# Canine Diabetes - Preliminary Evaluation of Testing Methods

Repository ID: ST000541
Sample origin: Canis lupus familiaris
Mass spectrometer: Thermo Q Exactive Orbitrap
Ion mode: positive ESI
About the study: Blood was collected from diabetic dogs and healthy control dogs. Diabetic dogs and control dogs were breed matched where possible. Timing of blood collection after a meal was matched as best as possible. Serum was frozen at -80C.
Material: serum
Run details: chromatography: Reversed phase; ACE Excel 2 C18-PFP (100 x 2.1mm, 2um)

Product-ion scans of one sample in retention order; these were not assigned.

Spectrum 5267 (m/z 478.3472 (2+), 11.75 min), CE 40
         m/e            I
     73.0284            8
     83.0860            6
     87.0441           18
     89.0595          100
    101.0964           18
    103.0752           10
    129.0911            5
    131.1067            5
    133.0861           23
    145.1226            8
    159.1385            8
    177.1129            7
    191.1275            7
    485.2405            5

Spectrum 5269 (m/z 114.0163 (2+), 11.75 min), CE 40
         m/e            I
     50.5162            4
     59.5213            9
     68.5265            8
     71.0291          100
     71.5301            6
     74.0600            5
     80.0344           63
     80.5351            4
     82.5371           17
     91.0008            6
     91.5425            5
     99.0059            7

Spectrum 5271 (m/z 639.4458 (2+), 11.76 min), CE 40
         m/e            I
     89.0596          100
     92.0836           13
     97.6146           10
    132.8199            9
    133.0854           20
    146.7244           12
    258.6815           10
    658.2475           12

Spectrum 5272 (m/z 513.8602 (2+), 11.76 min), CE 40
         m/e            I
     89.0596          100
    133.0859           21
    143.4907           16
    173.1518           19
    173.4397           18
    193.3794           20
    280.0152           17
    309.6832           15
    371.6199           15
    407.3922           19

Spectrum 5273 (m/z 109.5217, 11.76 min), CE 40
         m/e            I
     72.9370            6
     74.9975            8
     77.9985            6
     84.0029            5
     86.0063            5
     87.0040          100
     96.0094           24

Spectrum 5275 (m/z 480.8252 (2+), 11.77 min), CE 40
         m/e            I
     89.0596          100
     92.8109           18
    135.3890           18
    161.1500           17
    168.9301           20
    177.3121           17
    215.9621           21
    243.5924           19
    334.9359           20
    671.4742           22
    685.8442           20
    785.4960           26
    829.4961           24
    945.1677           23

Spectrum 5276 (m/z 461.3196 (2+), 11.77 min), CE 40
         m/e            I
     64.1981           24
     69.0062           23
     71.1303           23
     89.0596          100
    121.4432           24
    135.4608           26
    163.0526           22
    180.9476           25
    198.3153           23
    206.0322           27
    383.6139           30
    450.4143           32
    554.9271           27

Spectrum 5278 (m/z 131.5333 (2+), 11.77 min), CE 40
         m/e            I
     76.5150            5
     87.0040           10
     88.0040           59
     89.0020           14
     97.0095          100
     98.0072           30
     99.5120           23
    100.5100            7
    106.0146           13
    108.5174           11
    115.9637           18
    116.9719            8
    117.9593            5
    133.9744           17

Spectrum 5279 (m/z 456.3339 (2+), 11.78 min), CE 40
         m/e            I
     73.0285            6
     73.0647            5
     87.0441            9
     87.0806            5
     89.0596          100
    101.0600            6
    101.0961           24
    103.0755            6
    131.1068            5
    133.0856           19
    145.1220            5
    147.1005            5
    177.1136            5
    189.1481            5

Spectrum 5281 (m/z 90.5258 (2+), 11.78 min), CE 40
         m/e            I
     56.9649          100
     57.6466           64
     61.6682           68
     74.3458           70
     76.5820           78
     77.4209           77
    123.0381           73
    142.8110           85

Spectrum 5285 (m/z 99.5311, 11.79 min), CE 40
         m/e            I
     57.0451           94
     72.0445          100
     83.0125           87

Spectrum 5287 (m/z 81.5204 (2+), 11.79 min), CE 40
         m/e            I
     53.9639           22
     54.0341          100
     55.2833           22
     56.9650           34
     79.3615           22
     90.0876           22
    101.3230           24
    107.9382           23
    156.0824           22

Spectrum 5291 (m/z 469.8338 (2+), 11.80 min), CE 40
         m/e            I
     67.4587           13
     79.6244           12
     89.0596          100
     89.4013           13
    105.1539           15
    111.7365           13
    143.4402           15
    173.1538           20
    226.0405           16
    261.4979           15
    267.4704           13
    273.6770           15
    416.5741           18

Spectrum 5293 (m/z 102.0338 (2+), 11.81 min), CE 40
         m/e            I
     56.9651           48
     59.0606           17
     60.0446          100
     61.0398           13
     61.0479            5
     67.5100           25
     76.5152           21
     79.0177           14
     88.0229           22

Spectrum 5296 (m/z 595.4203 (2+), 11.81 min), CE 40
         m/e            I
     87.0440           22
     89.0596          100
    101.0590            6
    101.0961           27
    103.0751            6
    117.0911            7
    131.1067            7
    133.0855           26
    145.1219            6
    186.1349            5
    463.6836            5
    488.0022            5
    839.7014            6
    966.5712            6

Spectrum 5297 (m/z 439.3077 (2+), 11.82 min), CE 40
         m/e            I
     63.7052           20
     82.8964           21
     89.0595          100
    110.6920           20
    126.7471           21
    160.1220           19
    164.7164           17
    234.2953           22
    458.8075           21
    578.5720           20
    877.5612           22

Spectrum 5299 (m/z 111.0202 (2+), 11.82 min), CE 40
         m/e            I
     76.5148            8
     87.0040           72
     88.0042           62
     88.5030            7
     89.0017            8
     96.0094           19
     97.0096          100
     98.0070           22
    106.0146           16
    113.9635           21
    115.9640           33
    116.9719            7
    131.9734            9
    133.9744           15

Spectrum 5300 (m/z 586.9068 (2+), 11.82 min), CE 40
         m/e            I
     87.0440           13
     89.0594          100
    101.0961           21
    133.0860           21
    219.1212           13
    314.6423           16
    434.2897           15
    463.0834           15
    507.2904           15
    620.0668           14
    748.8011           14
    917.7391           18
    962.5018           15
    964.8644           14

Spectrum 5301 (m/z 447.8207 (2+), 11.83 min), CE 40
         m/e            I
     89.0596          100
    101.0962           32
    169.0964           22
    178.7111           23
    325.5973           23
    361.8425           23
    749.6152           24
    806.4627           30

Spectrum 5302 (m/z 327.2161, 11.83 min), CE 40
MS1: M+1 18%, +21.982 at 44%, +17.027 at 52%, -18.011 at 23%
         m/e            I
     84.9257           58
     92.0826          100
    107.0864           62
    144.0296           57
    160.9485           50

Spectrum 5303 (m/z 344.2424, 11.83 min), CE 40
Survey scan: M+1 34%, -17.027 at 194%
         m/e            I
     58.6822           87
     71.5427          100
     71.9772           79
     76.3227           81
    115.4521           95
    139.8297           86
    230.2220           91

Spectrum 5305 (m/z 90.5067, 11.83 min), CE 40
         m/e            I
     55.1016           39
     56.9652          100
     76.0321           39

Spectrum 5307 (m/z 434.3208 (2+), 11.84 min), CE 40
         m/e            I
     77.0418           10
     87.0438            8
     89.0595          100
     93.0365           12
    101.0961           29
    103.0751           10
    107.0702            7
    133.0855           19
    145.1226           11
    147.1018            8
    159.1375            8
    203.1635            6
    500.1888            5
    718.4260            5

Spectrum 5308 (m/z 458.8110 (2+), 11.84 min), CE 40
         m/e            I
     89.0596           58
     90.5336           42
     92.0829          100
     96.8870           38
    238.0934           44
    367.2181           42
    411.1098           44
    639.3929           46
    683.4119           57
    741.4494           53

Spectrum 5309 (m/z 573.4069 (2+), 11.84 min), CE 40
         m/e            I
     87.0441           13
     89.0596          100
    101.0965           17
    103.0752            6
    133.0857           29
    145.1219           16
    159.1390            6
    177.1127            6
    191.1275            5

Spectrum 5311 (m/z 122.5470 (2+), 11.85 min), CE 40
         m/e            I
     56.9651           86
     58.5048           10
     67.5100           41
     70.0126            9
     76.5151           40
     79.0179           91
     85.5206            5
     88.0231          100
     88.5249            4
     90.5259            7
     97.0286            8
     99.5310            6

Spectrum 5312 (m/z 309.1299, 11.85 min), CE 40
         m/e            I
     50.0703           73
    100.0058           66
    117.9827           84
    123.0807          100
    179.8334           83
    250.9851           70
    309.1324           85

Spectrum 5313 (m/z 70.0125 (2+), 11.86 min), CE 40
         m/e            I
     92.0827          100

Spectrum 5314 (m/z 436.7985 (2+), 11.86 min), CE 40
         m/e            I
     89.0595           58
     92.0828          100
    102.4438           43
    112.3633           46
    180.6065           58
    181.4197           48
    412.7506           52
    527.2609           65
    653.4049           77
    697.4185           58

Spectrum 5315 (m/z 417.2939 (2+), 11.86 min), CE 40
         m/e            I
     59.0494           99
     59.3785           17
     75.3090           17
     89.0596          100
     96.7044           17
    120.4877           17
    137.1259           19
    149.4041           17
    158.2673           19
    182.7568           18
    233.3996           19
    372.2519           22
    467.3555           23
    805.1504           23

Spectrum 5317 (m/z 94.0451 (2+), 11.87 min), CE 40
         m/e            I
     59.5213           16
     68.5265           12
     71.0291          100
     71.5298           12
     72.0280            7
     80.0344           57
     80.5348            8
     81.0333            5
     82.5371           12

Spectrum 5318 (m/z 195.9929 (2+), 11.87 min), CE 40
         m/e            I
     51.9405           27
     67.9352           31
     72.9371           57
     90.9474           30
    102.9479           37
    106.5076           26
    113.9638           54
    125.9642           38
    131.9741           47
    149.9608           31
    155.9743          100
    264.5063           27
    372.3286           26
    380.1727           28

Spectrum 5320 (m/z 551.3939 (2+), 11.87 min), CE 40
         m/e            I
     83.0856            5
     87.0440           15
     87.0803            6
     89.0596          100
    101.0961           20
    117.0906            5
    133.0856           19
    145.1221           14
    147.1012            5
    177.1115            4
    189.1490            5
    191.1275            5
    203.1648            4

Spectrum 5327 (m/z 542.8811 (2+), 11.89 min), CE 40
         m/e            I
     87.0440           10
     89.0596          100
     99.2242            6
    101.0595            8
    101.0958            6
    117.5336            6
    127.9428            6
    133.0854            9
    153.9388            5
    161.7920            6
    181.2784            5
    391.3626            6
    429.2191            8
    798.1567            7

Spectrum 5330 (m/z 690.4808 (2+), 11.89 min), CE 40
         m/e            I
    101.0961           57
    129.6251           25
    133.0856          100
    142.6703           26
    145.1228           42
    158.0162           24
    177.1125           35
    250.0414           27
    267.8442           26

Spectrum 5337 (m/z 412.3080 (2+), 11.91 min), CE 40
         m/e            I
     59.0494          100
     86.0966           10
     87.0441           10
     87.0804            7
     89.0596           91
     92.0760           18
    101.0962            9
    103.0760           10
    145.1221           10
    319.1958            7
    330.5747            7
    337.2055           11
    506.3601           11
    789.2139            7

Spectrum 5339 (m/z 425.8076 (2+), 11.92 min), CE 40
         m/e            I
     86.0963           37
     89.0596           98
     91.8366           24
     95.6425           23
    133.0867           27
    138.0668           24
    145.7917           22
    170.3291           24
    254.0102           28
    262.0089           23
    343.1931          100
    591.0591           23
    602.5223           27
    723.6785           26

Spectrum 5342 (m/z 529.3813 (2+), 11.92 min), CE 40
         m/e            I
     87.0441           14
     87.0803            5
     89.0596          100
    101.0960           23
    103.0755            9
    133.0855           29
    145.1219           19
    147.1020            8
    159.1375            4
    177.1118           10
    189.1481           10
    191.1275           11
    203.1646            5

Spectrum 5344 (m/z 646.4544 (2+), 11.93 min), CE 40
         m/e            I
     92.0828           39
    101.0966           23
    103.0751           18
    111.1441           14
    131.1067           13
    133.0857          100
    145.1228           30
    147.1019           17
    177.1118           17
    189.1483           53
    227.1596           13
    380.2889           14
    405.2786           16
    557.0301           14

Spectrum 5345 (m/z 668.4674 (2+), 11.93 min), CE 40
         m/e            I
    103.0752           24
    133.0856          100
    145.1219           44
    174.3355           21
    177.1117           31
    191.1277           25
    325.0872           20
    499.6722           23
    643.0194           24
    967.3447           27

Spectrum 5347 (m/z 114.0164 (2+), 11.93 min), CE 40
         m/e            I
     59.5214           11
     62.0240            4
     68.5264            8
     71.0291          100
     71.5298            8
     74.0600            4
     80.0344           55
     82.5371           19
     89.0396            4
     91.0007            6
     91.5426            5
     99.0061            5

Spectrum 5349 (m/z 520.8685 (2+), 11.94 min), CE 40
         m/e            I
     73.0284           10
     86.0964           12
     89.0596          100
     92.0753            7
    101.0961           14
    124.9997           12
    133.0860           25
    138.3934            7
    145.1220            9
    151.3967            7
    184.0734           40
    195.3823            6
    884.6237            7
    898.5078            7

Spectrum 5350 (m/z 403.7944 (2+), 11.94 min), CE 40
         m/e            I
     59.0494          100
     87.6584           12
     89.0596           49
    261.1703           15
    263.6278           15
    315.9105           13
    328.2940           13
    376.9631           14
    467.4362           13
    469.3313           12

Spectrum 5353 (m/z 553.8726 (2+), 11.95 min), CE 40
         m/e            I
     79.7107           19
     89.0596          100
    104.2034           20
    116.1802           20
    117.4411           23
    119.7167           20
    121.3166           18
    133.0865           19
    154.7280           18
    196.7824           19
    243.7664           21
    347.7658           21

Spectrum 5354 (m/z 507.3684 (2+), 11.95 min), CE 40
         m/e            I
     73.0286            9
     87.0441           15
     87.0807            5
     89.0596          100
    101.0596           10
    101.0960           18
    103.0752           10
    133.0857           17
    145.1223           22
    147.1018           10
    159.1377            5
    189.1489            5
    191.1273            5
    203.1637            5

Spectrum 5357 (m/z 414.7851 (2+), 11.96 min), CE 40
         m/e            I
     59.0494          100
    108.4814           18
    209.9326           18
    228.9986           23
    343.2049           19
    352.1636           20
    508.5999           19
    595.3622           21
    697.4344           26

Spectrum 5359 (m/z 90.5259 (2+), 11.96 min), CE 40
         m/e            I
     99.0151           83
    111.4911           96
    112.5384          100
    116.8667           86
    129.5735           84
    149.5490           89

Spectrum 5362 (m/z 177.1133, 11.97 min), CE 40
         m/e            I
     55.9346           59
     74.0237           76
     92.0753          100
     94.8996           75

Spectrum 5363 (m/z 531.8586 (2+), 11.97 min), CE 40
         m/e            I
     82.1819           19
     89.0596          100
    103.0752           16
    159.1386           16
    167.3611           15
    195.0138           17
    474.9857           19
    601.2062           16
    683.4081           20
    785.4809           27
    887.5491           25
    964.3209           24
    977.3211           24
    988.0802           20

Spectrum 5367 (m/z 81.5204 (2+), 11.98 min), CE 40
         m/e            I
     54.0342          100
     56.2947           10
     61.1405           11
     62.4947           12

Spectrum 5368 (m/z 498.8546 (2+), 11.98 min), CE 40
         m/e            I
     87.0441           11
     89.0596          100
    101.0964           21
    103.0755            8
    107.4705            6
    126.5767            6
    147.1013            8
    159.1368            7
    161.2210            5
    203.1661            6
    287.8373            6
    301.0751            6
    477.3203            5
    631.9720            6

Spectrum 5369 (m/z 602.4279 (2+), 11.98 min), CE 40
         m/e            I
     87.0440           15
     89.0596          100
    101.0598            4
    101.0961           24
    103.0755            7
    133.0855           20
    145.1219           27
    177.1118            7
    189.1477            7
    191.1285            6
    206.1027            4
    224.9128            4

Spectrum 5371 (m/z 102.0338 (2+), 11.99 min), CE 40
         m/e            I
     56.9651           64
     59.0606           22
     60.0447          100
     61.0398           13
     67.5101           22
     76.5151           32
     79.0178           19
     85.5203            7
     88.0232           26

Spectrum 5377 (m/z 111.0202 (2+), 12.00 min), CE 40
         m/e            I
     87.0041           79
     87.5053            7
     88.0041           67
     89.0018           20
     96.0092           20
     97.0096          100
     98.0072           27
    106.0150            8
    113.9635           29
    115.9640           32
    116.9722           14
    117.9595            7
    131.9745            9
    133.9746           20

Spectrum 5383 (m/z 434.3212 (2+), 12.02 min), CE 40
         m/e            I
     77.0416          100
     79.0207           28
     80.0703           16
     86.0966           26
     89.0596           99
     91.0573           39
     93.0368           94
    133.0860           26
    171.6936           20
    186.0373           17
    217.0136           20
    411.2124           32
    618.3129           20
    648.7184           23

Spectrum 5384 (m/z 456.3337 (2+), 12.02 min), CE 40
         m/e            I
     74.9151           28
     87.5999           27
     89.0595           66
     92.0828          100
    103.7842           27
    105.1164           30
    106.2639           24
    107.4520           28
    358.9806           32
    379.7339           33
    514.0283           35
    871.6397           35

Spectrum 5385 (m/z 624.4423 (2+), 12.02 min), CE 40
         m/e            I
     87.0441           20
     89.0596          100
    101.0961           17
    103.0752           18
    133.0856           24
    145.1223           14
    159.1382            4
    177.1121           16
    440.0240            5
    508.0786            5

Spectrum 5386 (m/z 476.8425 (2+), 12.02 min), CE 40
         m/e            I
     89.0595          100
     92.0836           16
    101.0962           14
    103.0756            9
    120.2396            8
    133.0855           14
    145.1227           11
    146.2061            8
    147.1003           11
    195.3822            9
    195.4668            8
    589.1077           11
    615.6681            9
    621.0493            8

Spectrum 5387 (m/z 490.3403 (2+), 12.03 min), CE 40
         m/e            I
     77.8136           17
     89.0596          100
    132.7954           17
    133.0855           19
    136.9943           15
    198.6412           17
    219.5835           17
    762.9905           17
    880.1501           21

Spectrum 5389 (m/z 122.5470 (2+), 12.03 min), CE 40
         m/e            I
     56.9651           76
     58.5048            8
     67.5100           34
     70.0126            7
     76.5151           38
     79.0179           76
     85.5204            5
     88.0232          100
     90.5260            6
     97.0286           10
     99.5310            7

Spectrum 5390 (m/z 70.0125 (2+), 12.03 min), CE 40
         m/e            I
     69.0449          100
     70.0289            7
     70.0399            6
     70.0482            7
     70.0652           13

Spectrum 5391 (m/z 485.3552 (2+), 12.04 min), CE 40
         m/e            I
     73.0285            9
     87.0441           11
     87.0806            8
     89.0596          100
     92.0761            5
    101.0959           18
    103.0755           12
    133.0856           17
    145.1220           10
    147.1018            9
    159.1382           14
    177.1120            5
    189.1478            5
    191.1264            4

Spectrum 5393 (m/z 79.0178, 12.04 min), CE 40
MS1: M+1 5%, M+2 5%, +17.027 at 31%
         m/e            I
     52.0186          100
     60.0444           71

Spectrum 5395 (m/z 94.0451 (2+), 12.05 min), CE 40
         m/e            I
     59.5214           19
     68.5265           14
     71.0291          100
     71.5297           15
     72.0279            6
     80.0344           44
     80.5353            6
     82.5371           16
    100.0244            6

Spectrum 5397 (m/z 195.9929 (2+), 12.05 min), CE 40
         m/e            I
     51.9405           20
     72.9374           82
    103.9562           21
    113.9635           96
    118.9430           22
    119.9511           33
    125.9638           26
    131.9745           35
    144.9819           30
    145.3916           19
    149.9615           83
    155.9744          100
    174.8410           19
    178.9912           24

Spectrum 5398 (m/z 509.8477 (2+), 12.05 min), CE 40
         m/e            I
     79.0574           24
     89.0596          100
     93.7571           25
    133.0855           27
    135.5578           27
    150.8802           26
    159.1382           29
    198.8530           26
    250.5365           25
    785.4858           37

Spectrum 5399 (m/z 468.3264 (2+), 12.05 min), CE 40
         m/e            I
     73.0285           15
     89.0598          100
     97.0047           13
    103.0755           11
    113.1867           12
    124.3038           11
    132.5184           10
    133.0860           24
    168.9468           11
    172.8258           12
    293.5060           12
    305.8171           12
    320.0004           12
    477.2985           12

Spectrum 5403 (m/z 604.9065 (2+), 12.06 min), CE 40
         m/e            I
     89.0596          100
    103.0757           23
    147.1010           22
    191.1287           24
    630.4619           25
    635.1172           27
    676.2844           25

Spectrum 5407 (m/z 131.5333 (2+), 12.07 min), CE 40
         m/e            I
     87.0039            9
     88.0042           56
     89.0020           13
     97.0095          100
     97.5117            4
     98.0072           25
     99.5120           22
    100.5100            6
    106.0146           15
    108.5174           11
    115.9637           19
    116.9722            9
    117.9594            4
    133.9744           16

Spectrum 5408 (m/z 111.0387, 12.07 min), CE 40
         m/e            I
     56.9651            6
     57.9352            6
     72.9373            6
     77.9987            5
     87.0040           96
     88.0044          100
     89.0022           11
     96.0095           28
     97.0093          100
     98.0072           34
    104.9964            5
    106.0150            9

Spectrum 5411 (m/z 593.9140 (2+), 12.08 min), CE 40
         m/e            I
     87.0440           11
     87.8540            6
     89.0597          100
    101.0961            7
    103.0751            8
    107.0701            7
    133.0861           12
    147.1011            6
    155.6705            5
    203.1627            6
    208.3988            6
    307.1761            6
    785.6539            6

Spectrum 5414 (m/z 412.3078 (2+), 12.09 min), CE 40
         m/e            I
     59.0492          100
     67.1753           13
     86.0966           22
     89.0596           18
    100.6670           11
    141.7983           11
    229.0087           12
    319.1940           13
    337.2054           23
    350.1107           12
    364.6065           14
    417.0876           13
    506.3605           24
    776.0282           12

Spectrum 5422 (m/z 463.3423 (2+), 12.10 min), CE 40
         m/e            I
     73.0284            6
     73.0650            7
     83.0854            6
     87.0441           18
     87.0803            6
     89.0596          100
    101.0960           21
    103.0750           24
    133.0854           24
    145.1220           17
    147.1018           13
    159.1382           16
    191.1282            6
    203.1636            6

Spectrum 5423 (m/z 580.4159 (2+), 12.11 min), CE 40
         m/e            I
     87.0441           13
     87.0807            4
     89.0596          100
     90.0632            4
    101.0599           13
    101.0962           17
    103.0752           13
    133.0858           29
    145.1227           12
    147.1017           10
    159.1382           15
    177.1121           10
    191.1275           10
    203.1637           10

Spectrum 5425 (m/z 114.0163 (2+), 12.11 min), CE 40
         m/e            I
     59.5213            9
     68.5267            7
     71.0291          100
     71.5296            4
     74.0600            6
     80.0344           50
     82.5371           16
     90.0008            4
     91.0008            6
     99.0057            6

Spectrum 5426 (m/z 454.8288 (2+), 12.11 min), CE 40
         m/e            I
     73.0093           11
     83.0858           12
     87.0441           21
     89.0597          100
     90.0629           14
     92.0761           27
    101.0960           19
    103.0755           12
    151.1439           13
    159.1378           19
    270.8661           12
    439.7007           13
    514.3485           14
    788.9272           13

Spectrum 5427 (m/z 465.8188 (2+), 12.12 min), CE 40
         m/e            I
     70.0577           23
     70.8802           21
     76.6460           25
     89.0596          100
    104.6604           20
    126.9298           23
    139.6691           25
    169.4686           22
    170.9353           25
    300.9410           28
    653.4042           44
    697.4285           51
    755.4782           85
    799.5020           41

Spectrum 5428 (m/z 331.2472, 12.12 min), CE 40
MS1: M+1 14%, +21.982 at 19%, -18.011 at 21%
         m/e            I
     52.8944           86
    134.0960          100
    220.2301           89
    299.0284          100

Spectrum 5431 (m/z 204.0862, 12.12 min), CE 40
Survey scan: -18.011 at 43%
         m/e            I
     54.5077           59
     58.7389           49
     85.5879           53
     92.0835          100
    105.4612           54
    111.8033           57
    120.1027           52
    129.5506           52
    149.2932           53
    156.2946           53
    172.2026           60

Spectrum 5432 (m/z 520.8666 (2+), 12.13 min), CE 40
         m/e            I
     86.0964           14
     89.0595          100
     92.0831           10
     96.9555           11
    125.0002           14
    133.0860           18
    136.9150           10
    147.1019           11
    154.3380            9
    184.0732           57
    186.8714           10
    196.1825            9
    461.9396           11
    802.1770           12

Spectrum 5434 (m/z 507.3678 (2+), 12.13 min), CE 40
         m/e            I
     74.4840            9
     84.3020            9
     89.0596          100
     92.0824           14
    101.0962           10
    103.0752           18
    104.3827            9
    133.0853           11
    183.0461           10
    300.9003           12
    309.2102           11
    487.9290           10
    742.7300           12

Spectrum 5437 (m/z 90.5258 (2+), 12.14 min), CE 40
         m/e            I
     56.2899           84
     60.4267           91
     61.8043           98
     66.8454          100
     74.2212           91
    164.0925           85

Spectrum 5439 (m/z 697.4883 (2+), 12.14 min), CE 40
         m/e            I
    103.0752           42
    133.0855          100
    145.1226           28
    195.4179           25
    341.3846           21
    352.9479           22
    404.6404           20
    483.8762           21
   1140.7440           25
   1198.0323           30
   1335.3893           30

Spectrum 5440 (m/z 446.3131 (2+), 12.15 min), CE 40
         m/e            I
     89.0596          100
    112.3870           25
    129.6546           29
    164.0168           24
    190.3492           26
    191.3973           26
    708.4320           31

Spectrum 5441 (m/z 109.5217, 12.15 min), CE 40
         m/e            I
     72.9371            5
     74.9978           10
     84.0030            6
     86.0064            5
     87.0040          100
     96.0094           31

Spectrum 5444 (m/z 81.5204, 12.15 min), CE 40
         m/e            I
     54.0342          100
     56.9652           19

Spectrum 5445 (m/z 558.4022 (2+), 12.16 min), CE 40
         m/e            I
     87.0439           16
     89.0596          100
    101.0596            5
    101.0960           21
    103.0753           19
    133.0857           25
    145.1220           14
    147.1018           10
    159.1383           10
    191.1275           10
    203.1649            5

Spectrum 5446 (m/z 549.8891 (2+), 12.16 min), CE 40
         m/e            I
     87.0440           10
     89.0595          100
    101.0594            5
    101.0961           21
    103.0754           18
    125.0960            5
    133.0856           27
    145.1219            9
    147.1011            6
    159.1383            9
    177.1120            7
    203.1641            7
    746.9540            5
    942.1907            4

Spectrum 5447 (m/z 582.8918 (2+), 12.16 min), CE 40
         m/e            I
     89.0597          100
    101.0963           13
    133.0853           18
    215.4157           13
    290.0679           12
    785.4834           15
    887.5468           19
    931.5720           18

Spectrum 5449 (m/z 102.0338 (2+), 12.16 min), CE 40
         m/e            I
     56.9651           49
     58.5048            4
     59.0606           19
     60.0446          100
     61.0398           12
     61.0480            5
     67.5101           21
     76.5151           24
     79.0177           10
     88.0232           17

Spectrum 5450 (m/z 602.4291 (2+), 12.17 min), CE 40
         m/e            I
     85.0646           10
     87.0440           16
     89.0597          100
     96.9702            7
    101.0599            8
    101.0957           10
    102.7257            8
    103.0755           27
    133.0856           42
    145.1212            9
    178.7178            7
    179.7427            8
    298.7981            8
